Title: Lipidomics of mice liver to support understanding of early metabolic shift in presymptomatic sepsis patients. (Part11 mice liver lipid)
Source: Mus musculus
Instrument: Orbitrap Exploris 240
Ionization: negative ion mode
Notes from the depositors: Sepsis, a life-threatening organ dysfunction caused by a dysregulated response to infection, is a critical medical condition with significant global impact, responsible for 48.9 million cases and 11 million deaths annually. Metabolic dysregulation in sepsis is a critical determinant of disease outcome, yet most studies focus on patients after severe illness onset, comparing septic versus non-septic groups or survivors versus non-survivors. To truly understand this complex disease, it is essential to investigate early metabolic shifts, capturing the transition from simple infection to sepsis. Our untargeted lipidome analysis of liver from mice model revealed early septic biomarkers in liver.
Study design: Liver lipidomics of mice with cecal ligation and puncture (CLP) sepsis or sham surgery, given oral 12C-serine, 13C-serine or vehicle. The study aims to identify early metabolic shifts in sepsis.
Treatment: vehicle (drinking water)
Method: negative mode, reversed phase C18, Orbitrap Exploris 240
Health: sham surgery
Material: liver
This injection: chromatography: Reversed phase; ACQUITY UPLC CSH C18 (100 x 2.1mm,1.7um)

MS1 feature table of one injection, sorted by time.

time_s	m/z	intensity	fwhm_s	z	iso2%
505	845.514	9.3e4	8	1	-
505	274.960	8.8e4	46	-	-
505	836.539	8.6e4	9	-	-
506	876.498	4.4e5	10	1	17
506	1068.426	1.8e5	10	1	-
506	854.510	1.6e5	10	1	39
506	860.469	1.5e5	11	1	-
506	874.501	1.3e5	9	1	-
506	892.471	1.2e5	11	-	-
506	970.537	1.0e5	9	1	-
506	944.422	8.9e4	10	1	-
506	886.455	8.7e4	9	-	-
506	798.481	2.8e5	10	-	-
506	1006.455	2.2e5	11	1	25
506	902.497	1.8e5	9	1	-
506	825.497	1.6e5	11	-	-
506	217.866	1.3e5	48	-	-
506	888.455	8.0e4	8	1	52
507	938.467	5.1e5	11	1	19
507	838.491	2.4e5	9	1	-
507	1000.438	1.8e5	11	1	29
507	824.484	1.6e5	11	-	-
507	928.438	1.1e5	11	-	-
507	922.492	9.1e4	10	1	-
507	885.449	8.2e4	9	-	-
508	502.138	2.0e5	23	1	67
508	512.166	1.2e5	25	-	-
508	922.578	8.7e4	12	-	-
508	954.442	8.6e4	11	1	-
508	221.842	3.4e5	46	-	-
508	607.328	2.1e5	88	-	-
508	492.109	1.4e5	32	1	101
508	1074.443	9.2e4	12	-	-
508	884.562	8.1e4	13	-	-
510	772.528	4.7e5	11	1	14
510	255.822	1.4e5	42	-	-
510	229.920	1.3e5	52	-	-
510	263.889	1.0e5	44	-	-
510	209.834	9.5e4	41	-	-
510	1097.086	8.2e4	8	1	86
511	219.845	5.5e5	44	-	-
511	207.837	2.6e5	40	-	-
511	205.840	2.5e5	42	-	-
511	215.868	2.3e5	47	-	-
511	257.819	1.4e5	42	-	-
511	261.892	1.4e5	43	-	-
511	220.814	8.9e4	24	-	-
511	231.918	8.7e4	44	-	-
514	866.591	1.0e5	14	1	-
514	781.539	8.0e4	12	1	-
517	310.931	1.7e5	44	-	-
517	508.876	1.3e5	32	-	-
517	248.900	1.1e5	44	-	-
518	812.581	3.0e5	11	1	15
519	378.918	1.4e5	30	-	-
519	570.847	1.2e5	31	-	-
519	440.889	2.1e5	44	-	-
520	748.528	1.3e5	10	1	12
520	502.859	1.1e5	32	-	-
521	878.591	4.1e5	10	1	-
521	242.943	3.6e5	46	-	-
521	832.511	1.9e5	16	1	-
521	752.523	1.8e5	10	1	-
525	709.552	9.4e4	9	1	-
525	884.563	2.2e5	11	-	-
525	1014.519	8.5e4	9	-	-
527	372.901	1.7e5	46	-	-
527	885.566	1.2e5	10	1	-
528	946.532	1.1e5	9	1	22
528	638.834	8.1e4	29	-	-
529	838.596	3.7e5	11	1	15
529	913.582	1.0e5	9	1	18
531	887.565	2.5e5	10	1	16
531	288.936	2.1e5	71	-	-
531	434.872	1.1e5	48	-	-
532	321.904	8.5e4	46	-	-
534	920.457	1.3e5	9	-	-
535	790.499	3.2e5	9	1	13
535	842.590	1.3e5	18	-	-
535	341.049	4.4e5	85	-	-
535	852.470	2.0e5	8	1	-
535	254.957	1.5e5	72	-	-
536	1085.128	3.6e5	10	-	-
536	858.487	1.1e5	9	1	-
536	856.598	1.0e5	11	-	-
536	922.578	8.5e4	9	1	-
537	1086.129	4.1e5	10	1	72
538	855.594	3.9e5	10	-	-
538	1082.554	1.5e5	13	-	-
538	306.937	1.4e5	34	-	-
538	1004.538	1.2e5	12	-	-
538	1134.498	9.4e4	13	1	50
538	1014.505	8.0e4	12	1	-
539	775.596	4.5e5	10	1	18
539	1206.495	1.6e5	12	1	32
539	1040.568	1.2e5	11	-	-
539	1020.519	9.9e4	11	-	-
539	1108.552	8.8e4	10	1	-
539	757.538	8.8e4	11	-	-
539	203.074	8.4e4	12	-	-
539	996.079	8.3e4	7	1	-
539	346.018	5.6e5	46	-	-
539	1144.525	2.5e5	13	-	-
539	992.571	1.8e5	12	-	-
539	203.087	1.6e5	11	-	-
539	871.564	1.5e5	10	-	-
539	896.586	1.2e5	11	1	-
539	1139.512	1.2e5	11	1	-
539	1090.124	9.2e4	11	-	-
540	930.554	3.9e5	10	1	18
540	936.550	2.8e5	11	1	44
540	1066.512	1.6e5	11	1	-
540	1030.538	1.5e5	11	-	-
540	788.580	1.3e5	8	1	-
540	1083.562	1.2e5	14	1	-
540	201.071	8.1e4	7	-	-
541	728.108	3.6e5	7	1	30
541	1026.527	9.8e4	9	1	59
541	1069.515	9.8e4	11	-	-
541	907.207	3.2e5	8	1	68
541	895.582	2.4e5	11	-	-
541	962.553	2.4e5	11	1	-
541	228.960	2.4e5	88	-	-
541	1138.508	1.9e5	12	-	-
541	1012.573	1.5e5	9	-	-
541	945.183	1.2e5	10	1	-
541	1060.560	1.2e5	10	1	-
541	1092.509	1.1e5	11	1	88
541	843.590	9.8e4	14	-	-
541	731.105	8.8e4	7	-	-
541	1274.483	8.8e4	13	-	-
541	1160.499	8.1e4	10	-	-
541	1025.535	8.1e4	11	-	-
541	890.198	8.1e4	7	1	-
542	727.108	4.8e5	7	-	-
542	870.562	3.2e5	11	-	-
542	1025.157	2.5e5	9	1	102
542	491.359	2.0e5	13	1	-
542	998.525	2.0e5	11	1	40
542	1145.527	1.7e5	11	1	-
542	1078.543	1.5e5	11	1	-
542	993.574	1.4e5	11	1	24
542	1212.512	9.7e4	12	1	-
542	1082.489	8.7e4	11	-	-
542	888.497	8.3e4	9	-	-
543	820.511	1.8e5	10	-	-
543	954.121	1.1e5	10	1	-
543	1031.549	1.1e5	11	-	-
543	882.479	1.0e5	9	1	-
543	257.955	8.5e4	22	-	-
543	943.183	1.6e5	10	1	-
544	271.007	2.0e5	60	-	-
544	950.468	8.8e4	7	1	-
545	790.539	3.4e5	10	1	-
545	953.123	1.1e5	10	-	-
545	821.514	8.9e4	9	-	-
546	816.517	9.3e4	13	1	-
546	728.523	7.9e4	12	1	-
547	846.547	5.5e5	11	1	16
547	904.606	4.1e5	10	1	18
547	914.535	1.7e5	10	-	-
547	836.520	9.3e4	9	1	38
547	908.517	3.2e5	11	1	14
547	976.505	2.1e5	10	-	-
547	750.535	1.2e5	14	-	-
548	838.558	1.9e5	9	1	15
549	830.523	1.1e5	10	-	-
549	977.507	9.8e4	11	1	-
549	1044.493	9.3e4	9	-	-
549	915.539	8.2e4	10	-	-
550	255.822	1.1e5	14	-	-
550	257.819	1.1e5	15	-	-
553	570.846	1.0e5	17	-	-
553	294.885	1.1e5	15	-	-
557	239.949	5.6e5	3	-	-
557	762.507	4.2e5	3	-	-
557	215.868	4.1e5	4	-	-
557	225.897	4.0e5	3	-	-
557	231.931	3.5e5	3	-	-
557	221.842	3.4e5	16	-	-
557	826.559	3.2e5	3	1	-
557	207.837	2.9e5	15	-	-
557	229.920	2.8e5	4	-	-
557	205.840	2.8e5	15	-	-
557	217.866	2.7e5	4	-	-
557	764.522	2.7e5	3	1	-
557	828.574	2.1e5	3	1	-
557	241.946	2.1e5	3	-	-
557	229.874	1.9e5	18	-	-
557	850.558	1.9e5	3	1	-
557	231.917	1.8e5	3	-	-
557	261.892	1.8e5	15	-	-
557	227.894	1.7e5	4	-	-
557	512.166	1.7e5	3	1	29
557	738.509	1.6e5	3	-	-
557	205.988	1.4e5	3	-	-
557	361.889	1.3e5	5	-	-
557	271.921	1.3e5	6	-	-
557	313.968	1.3e5	3	-	-
557	714.508	1.2e5	3	-	-
